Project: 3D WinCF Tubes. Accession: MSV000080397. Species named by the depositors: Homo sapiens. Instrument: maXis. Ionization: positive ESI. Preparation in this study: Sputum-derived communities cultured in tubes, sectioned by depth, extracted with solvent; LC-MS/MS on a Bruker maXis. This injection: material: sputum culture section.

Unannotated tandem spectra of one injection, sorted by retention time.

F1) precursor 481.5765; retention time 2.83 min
   peak_mz         RA
=====================
   473.215         47
   422.176         49
   421.218         57
   416.161         48
   410.178         53
   386.675         51
   383.215         64
   382.186        100
   381.699         61
   339.175         64
   329.191         64
   327.673         50
   326.163         51
   308.141         63
   299.168         80
   290.038         47
   282.117         56
   250.138         99
   227.150         47
   223.082         48
   215.115         52
   190.116         53
   186.068         53
   175.082         74
   171.077         65
   170.079         50
   155.081         84
   151.084         49
   129.062         82
   128.087         50
   127.086         50
   122.070         56
   115.085         53
   110.071         96
   109.969         51
   101.068         73

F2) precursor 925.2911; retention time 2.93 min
   peak_mz         RA
=====================
   925.298         10
   923.009         37
   922.216          7
   922.009        100
   870.698          5
   848.042          5
   826.548          6
   791.557          5
   772.071          6
   738.303          5
   711.449          7
   624.194          5
   610.818          6
   594.733          5
   589.209          5
   587.197          9
   586.260          5
   586.203         14
   552.035          5
   550.121          5
   469.151         13
   467.662          5
   457.165          6
   453.952          6
   452.139          5
   451.127          5
   441.152          5
   397.169          6
   346.114          6
   340.101         15
   298.141          6
   261.131          6
   247.079          5
   217.987          5
   199.069          7
   128.085          4

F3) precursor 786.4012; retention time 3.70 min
   peak_mz         RA
=====================
   786.393         11
   784.398         12
   768.441         11
   751.095         10
   750.536         11
   621.193         11
   613.316         11
   556.326         11
   550.168         11
   544.203         11
   541.984         10
   517.825         11
   510.297         11
   447.151         10
   395.097         10
   381.047         12
   374.178         19
   329.186         10
   301.296         12
   301.151         12
   300.155        100
   277.116         10
   273.125         10
   262.160         11
   214.838         13
   211.148         10
   203.098         10
   193.102         11
   178.989         11
   177.111         14
   141.102         10
   138.047         12
   136.076         12
   129.061         14
    85.024         11
    70.998         13

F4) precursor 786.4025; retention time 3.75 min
   peak_mz         RA
=====================
   648.979         12
   639.232         12
   616.071         15
   610.317         12
   584.606         12
   579.781         13
   576.640         14
   559.260         16
   558.339         14
   540.614         14
   510.280         12
   466.309         17
   460.187         13
   356.160         17
   344.168         12
   343.917         12
   334.138         15
   302.180         14
   302.153         14
   301.158         22
   300.154        100
   277.119         13
   262.192         12
   259.088         12
   250.113         12
   240.166         19
   227.114         13
   217.081         17
   203.108         29
   165.066         15
   155.080         18
   152.058         12
   129.052         14
   120.989         13
   109.042         13
    92.017         15

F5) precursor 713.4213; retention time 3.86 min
   peak_mz         RA
=====================
   713.411         28
   701.406         14
   662.724         13
   581.390         13
   544.328         13
   513.275         19
   513.059         13
   500.311         13
   499.300         15
   495.207         12
   486.224         12
   478.784         12
   476.200         12
   475.051         12
   458.981         13
   451.048         14
   415.205         23
   383.235         12
   327.270         13
   302.122         13
   300.162         15
   298.203         30
   285.190         14
   270.323         13
   229.159         19
   217.124         15
   217.078         12
   216.123        100
   201.057         12
   167.116         13
   161.089         15
   159.122         13
   159.089         23
   123.116         14
   102.070         15
    50.942         12

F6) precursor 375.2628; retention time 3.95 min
   peak_mz         RA
=====================
   328.933         10
   315.683         12
   313.201         12
   277.167         10
   260.883         10
   230.159         10
   205.125         10
   198.025         12
   189.111         13
   186.146         20
   184.150         10
   178.035         13
   161.046         16
   159.099         11
   158.116        100
   157.968         10
   156.136         22
   152.151         15
   131.120         13
   125.094         10
   120.077         12
   117.111         12
   116.104         61
   116.067         15
   115.073         15
   114.091         12
   113.055         13
   106.063         12
   100.071         11
    99.078         13
    98.095         25
    94.009         12
    87.041         12
    84.049         10
    83.048         48
    81.067         10

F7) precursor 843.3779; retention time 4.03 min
   peak_mz         RA
=====================
   843.377        100
   838.477         25
   821.879         20
   810.986         23
   797.294         20
   785.333         17
   773.153         21
   731.578         19
   730.154         24
   726.854         18
   712.281         23
   708.784         23
   693.735         29
   690.315         18
   683.495         31
   683.246         25
   664.105         18
   659.105         19
   654.937         17
   641.213         23
   637.348         18
   634.812         22
   614.177         23
   600.218         17
   597.542         21
   583.352         20
   531.346         24
   507.338         26
   412.220         23
   329.117         24
   229.153         23
   205.136         19
   195.104         18
   155.873         24
   133.087         19
    90.058         24

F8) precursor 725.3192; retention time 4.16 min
   peak_mz         RA
=====================
   685.103         14
   664.019         11
   612.948         10
   611.750         12
   611.285         14
   561.246         12
   557.523         12
   554.106         14
   540.282         11
   538.694         16
   534.251         11
   526.893         11
   517.359         12
   514.263         19
   503.202         12
   496.846         10
   451.023         11
   415.205         14
   414.893         15
   401.183         12
   367.896         14
   340.219         12
   291.194         11
   269.151         13
   263.136         20
   230.177         11
   230.151         19
   229.154        100
   228.131         14
   226.151         12
   213.079         13
   201.122         11
   200.140         25
   188.121         12
   106.059         18
    88.040         17

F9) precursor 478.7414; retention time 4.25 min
   peak_mz         RA
=====================
   421.963         14
   399.157         14
   372.098         15
   371.013         17
   365.171         12
   340.183         13
   326.175         24
   316.114         12
   304.147         17
   303.151         27
   302.149        100
   300.172         12
   286.171         12
   285.157         14
   258.142         14
   227.105         41
   222.115         13
   217.077         13
   206.103         13
   205.103         20
   199.112         25
   199.069         24
   190.097         12
   189.120         15
   188.072         17
   182.098         14
   176.065         14
   175.022         12
   166.066         13
   159.089         17
   149.014         16
   145.078         14
   142.126         15
   134.928         15
   133.062         14
   112.058         16

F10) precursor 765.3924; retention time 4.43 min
   peak_mz         RA
=====================
   736.596          8
   602.889          7
   586.201          8
   555.299         26
   508.897          8
   475.878          7
   465.266          9
   464.237          8
   436.257         14
   435.350         11
   429.131         10
   425.146          8
   411.155          8
   383.183         11
   383.086          7
   365.178         10
   304.155         11
   304.125          8
   303.153         23
   302.149        100
   302.104          9
   277.005          7
   267.103          9
   257.143         12
   252.883         10
   247.103          8
   227.147          9
   226.153         34
   216.115          8
   213.125         10
   205.095         15
   197.141          8
   184.074          7
   155.075          9
   145.099         11
    83.059          8

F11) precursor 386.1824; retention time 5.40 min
   peak_mz         RA
=====================
   368.170         10
   329.099         11
   324.209         12
   315.164          9
   313.152         10
   306.926         11
   261.118         11
   238.100         12
   236.860         12
   235.104          8
   234.194         37
   233.231         10
   233.190        100
   232.966         10
   230.195         13
   227.135         11
   224.924          8
   219.171          7
   217.160         15
   211.185          7
   211.075         12
   203.897         14
   203.123         10
   202.243         11
   185.228         14
   161.142         13
   161.063         12
   158.008         13
   145.068          7
   130.906          8
   126.102         11
   120.083         10
    99.040         12
    95.065         11
    87.098         10
    85.082         15

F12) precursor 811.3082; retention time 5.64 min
   peak_mz         RA
=====================
   698.986          3
   693.359          4
   669.902          4
   654.241          3
   625.516          5
   548.021          4
   529.181          5
   524.068          5
   499.143          4
   496.978          4
   473.190          3
   470.129          4
   438.214          5
   428.126          7
   427.139         15
   426.139         39
   425.136        100
   424.921          4
   410.411          4
   410.165          4
   406.077          5
   404.496          4
   377.416          4
   361.125          4
   324.922          5
   320.146          7
   311.758          4
   290.912          5
   264.140          6
   244.091          5
   184.180          5
   184.073          5
   183.237          5
   166.033          4
   142.952          3
   101.066          6

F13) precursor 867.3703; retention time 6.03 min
   peak_mz         RA
=====================
   456.174          3
   455.169         11
   454.171         24
   453.168        100

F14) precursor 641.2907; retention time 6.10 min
   peak_mz         RA
=====================
   542.872          7
   472.161          7
   471.301          7
   471.163         11
   438.203         16
   437.194         39
   435.188          7
   434.688         31
   434.187         30
   416.201          7
   391.127          7
   389.282          9
   376.208         10
   369.151         13
   367.149        100
   319.058          6
   303.128          8
   301.124          8
   300.112         91
   299.309          6
   272.101          7
   264.262          6
   254.102          8
   242.083          8
   234.069          8
   233.076         33
   230.120          7
   228.266          8
   228.185          7
   227.177          7
   224.129          8
   200.089          8
   184.077          9
   166.040         29
   161.104         11
    52.036          7

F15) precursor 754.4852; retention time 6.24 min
   peak_mz         RA
=====================
   715.229          5
   678.982          5
   668.051          5
   631.176          4
   624.959          5
   569.431          6
   564.174          5
   558.254          5
   551.031          6
   541.340          7
   541.044          4
   514.735          5
   511.120          6
   456.200          5
   455.203          5
   440.740          6
   440.199         11
   439.202          5
   438.195         32
   437.195        100
   437.112          5
   437.049          5
   423.316          5
   422.221          6
   415.221          6
   376.898          5
   372.259          5
   361.299          5
   340.156          5
   337.238          7
   284.693          5
   279.146          5
   276.840          4
   199.212          5
   184.071         12
   119.079          6

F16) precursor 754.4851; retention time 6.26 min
   peak_mz         RA
=====================
   735.044          5
   631.935          5
   614.261          4
   579.804          4
   562.008          4
   552.899          5
   549.124          4
   533.998          5
   502.318          5
   497.248          4
   491.423          4
   439.199         10
   438.273          5
   438.202         27
   437.193        100
   435.177          5
   434.833          5
   411.010          5
   361.280          4
   346.195          5
   339.379          5
   338.051          4
   322.958          4
   280.134          4
   242.092          6
   233.188          5
   233.066          4
   229.147          5
   193.077          6
   191.071          5
   184.073         10
   175.048          4
   146.169          4
   146.063          6
   125.963          4
   119.083          6

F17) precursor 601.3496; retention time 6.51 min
   peak_mz         RA
=====================
   483.251          2
   325.987          2
   325.165          3
   324.165         18
   323.160        100
   322.271         15
   282.277          4

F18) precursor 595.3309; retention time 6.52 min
   peak_mz         RA
=====================
   595.325         17
   549.124         11
   540.277         11
   539.264         10
   483.200          9
   433.224         10
   431.362          9
   415.215         10
   392.241         10
   384.294         10
   373.226          9
   354.166         26
   353.210         10
   353.167         37
   339.138         10
   336.159         19
   335.154        100
   323.158         10
   320.206          9
   319.225          9
   319.149         11
   318.145         26
   317.143         30
   316.666          9
   316.199         12
   315.168         15
   313.283         12
   309.257         12
   300.052         10
   297.108         11
   294.033          9
   282.280         15
   254.112         10
   193.149         10
   162.946         13
   149.133         12

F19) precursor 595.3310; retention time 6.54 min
   peak_mz         RA
=====================
   539.275         11
   500.205         12
   455.377         12
   431.263         12
   406.121         13
   384.773         10
   376.177         18
   360.325         10
   358.174         10
   354.168         25
   353.206         11
   353.166         61
   339.142         11
   337.208         11
   336.158         21
   335.152        100
   326.899         10
   325.280         11
   321.169         13
   317.204         11
   317.146         43
   315.185         12
   301.176         11
   300.297         13
   292.236         10
   283.026         12
   280.087         12
   271.282         14
   267.156         11
   263.784         11
   165.115         15
   143.859         11
   142.029         14
   107.083         10
   105.107         14
    86.096         15

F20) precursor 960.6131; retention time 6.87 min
   peak_mz         RA
=====================
   653.159          9
   544.344          7
   522.354          8
   518.255          8
   513.181          8
   513.001          7
   502.286          9
   482.351         17
   482.320         13
   481.312         13
   480.389         11
   480.308        100
   479.084          7
   465.979          7
   463.295         20
   463.228          7
   462.303         24
   457.194          8
   454.300          7
   442.983          7
   419.259          9
   366.700          9
   364.241          9
   358.211          8
   342.956         10
   342.338          7
   340.294         10
   339.290         41
   296.872          7
   222.115          7
   198.056          9
   184.078         12
   177.021          7
   166.967          9
   159.006         10
    86.092          7

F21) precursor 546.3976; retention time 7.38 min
   peak_mz         RA
=====================
   529.379         13
   489.276         22
   488.284         27
   487.282        100
   461.257         21
   442.325         12
   434.310         17
   342.310         23
   341.302         14
   321.249         12
   291.228         16
   285.183         12
   271.154         13
   261.220         14
   247.207         45
   246.145         13
   233.157         13
   233.078         12
   228.143         13
   228.065         16
   209.114         12
   205.142         13
   195.120         14
   184.073         13
   168.034         13
   165.090         14
   146.982         34
   135.087         15
   133.084         13
   128.103         13
   121.060         14
   104.103         24
    96.056         12
    86.092         14
    85.097         14
    83.081         14

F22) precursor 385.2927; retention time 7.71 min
   peak_mz         RA
=====================
   385.291        100
   383.312         11
   383.230          7
   340.321          8
   331.215          9
   325.332         18
   324.325         59
   324.277         15
   315.725          7
   290.210         11
   281.089         11
   246.217         12
   238.108         12
   209.117         10
   202.110         11
   199.153          8
   197.083         10
   190.967         12
   184.072         16
   181.051          7
   177.018         10
   175.024         13
   157.077          9
   136.928          8
   135.117         13
   129.077         19
   120.055         13
   119.970         11
   118.081         13
   114.091         11
   109.098         13
   101.022         10
   100.079         10
    97.023          8
    94.073         10
    85.099         13

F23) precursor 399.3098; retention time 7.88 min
   peak_mz         RA
=====================
   399.306        100
   379.295         14
   352.321          9
   343.125         13
   340.160         15
   339.225         22
   338.205         13
   332.291         10
   331.215         13
   321.178         12
   319.204         11
   313.209         12
   295.199         15
   265.284         13
   264.288         12
   264.265         14
   258.187         17
   256.121         11
   240.268         12
   197.955         17
   184.077         10
   183.078         13
   176.965         14
   160.041         12
   159.021         17
   154.939         12
   150.101         10
   137.059         19
   136.991         14
   133.098         14
   130.059         15
   125.001         12
   123.113         13
    97.986         15
    95.082         15
    94.063         22

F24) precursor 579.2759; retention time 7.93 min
   peak_mz         RA
=====================
   579.277        100
   577.339         14
   576.418         17
   565.287          9
   562.260         13
   545.473          9
   520.310          9
   519.298         11
   516.327         10
   431.312          9
   407.169          8
   404.343         10
   404.220          9
   395.349          9
   363.232          9
   335.199         10
   320.049          9
   312.248         10
   301.220          9
   293.166          9
   292.232         11
   273.128          8
   267.158         10
   253.060          9
   252.115          8
   246.123         10
   240.243          9
   196.035          9
   190.165         11
   184.073         22
   172.052         10
   133.100          9
   121.094         12
   119.082         11
   111.112          9
    89.913         11

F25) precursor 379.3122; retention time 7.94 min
   peak_mz         RA
=====================
   379.313        100
   377.369          5
   367.697          3
   310.351          4
   299.102          5
   275.155          4
   266.175          3
   265.258          6
   264.264          5
   242.748          3
   205.846          2
   196.100          6
   195.092          8
   193.071          3
   188.003          5
   185.087          7
   183.095          7
   182.082         17
   166.061          3
   164.941          4
   160.088          3
   157.107          4
   155.073          6
   154.939          7
   147.110          6
   146.816          5
   121.063          4
   110.057          6
   100.069          5

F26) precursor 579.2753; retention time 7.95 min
   peak_mz         RA
=====================
   579.274        100
   577.516         12
   577.353         10
   576.544         10
   576.421         15
   575.398          9
   516.333          9
   489.494         10
   489.292         12
   457.316          9
   427.756         10
   426.315         10
   407.183          9
   376.242         10
   357.214          8
   311.253          9
   301.137          9
   291.084          8
   282.280         11
   281.132          9
   267.185          9
   264.165          8
   236.162          8
   227.132          9
   223.215          9
   207.177          8
   203.177         10
   186.209          9
   184.101          8
   184.068          9
   173.128          8
   161.081          8
   140.084          9
   135.120          9
    96.925          9
    83.046         10

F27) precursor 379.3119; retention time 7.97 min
   peak_mz         RA
=====================
   379.311        100
   377.323          2
   362.308          3
   361.306          3
   346.761          4
   342.356          4
   321.149          2
   320.163          3
   319.157          2
   294.176          4
   294.145          4
   280.183          3
   264.262          2
   251.160          3
   213.093          3
   212.119          2
   210.045          4
   205.156          3
   198.178          2
   197.100          3
   196.099          4
   195.091          6
   194.081          2
   184.072          3
   183.091          3
   182.083         15
   181.080          4
   172.125          3
   172.081          2
   167.057          2
   151.982          2
   139.036          3
   129.074          4
   124.999          3
   114.063          4
   107.080          4

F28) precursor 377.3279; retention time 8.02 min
   peak_mz         RA
=====================
   365.156         38
   359.333         36
   332.334         15
   321.228         19
   297.143         27
   277.707         40
   255.127         28
   253.119         24
   245.083         22
   217.125         21
   209.107         24
   200.106         37
   196.099         25
   195.140         17
   195.118         40
   195.093         35
   189.088        100
   186.103         25
   185.093         46
   184.067         23
   183.081         24
   182.082         73
   179.042         31
   177.084         22
   173.100         19
   171.115         25
   161.094         26
   144.091         28
   143.085         54
   129.066         32
    93.065         20
    89.057         37
    50.957         18
    45.917         28

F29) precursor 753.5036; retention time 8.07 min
   peak_mz         RA
=====================
   698.475          3
   694.510          3
   684.483          3
   640.348          3
   593.332          3
   577.280          3
   454.388          3
   403.194          3
   401.173          3
   392.302          4
   391.029          3
   390.306          3
   390.254          5
   389.302          8
   389.251         23
   388.246        100
   388.145          3
   387.421          3
   363.290          4
   361.270          8
   328.221          5
   313.282          4
   296.170          3
   289.128          3
   281.943          3
   276.121          8
   275.198          3
   264.265          3
   246.233          4
   222.234          3
   194.114          6
   184.073         18
   175.145          3
   166.120          3
   146.985          3
   123.113          3

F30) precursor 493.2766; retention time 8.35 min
   peak_mz         RA
=====================
   493.276         14
   491.407         12
   435.272         17
   434.256         12
   431.233         12
   383.169         12
   365.177         16
   364.171         12
   363.172         21
   327.233         11
   323.147         21
   307.111        100
   283.178         32
   264.268         12
   253.190         11
   251.049         29
   226.111         11
   225.074         12
   224.134         12
   210.212         12
   205.128         12
   185.081         62
   184.080         16
   179.066         12
   177.112         13
   177.050         12
   170.123         11
   168.073         15
   167.073         13
   163.116         11
   155.008         12
   140.065         11
   139.077         29
   133.085         21
   128.952         13
   128.006         12
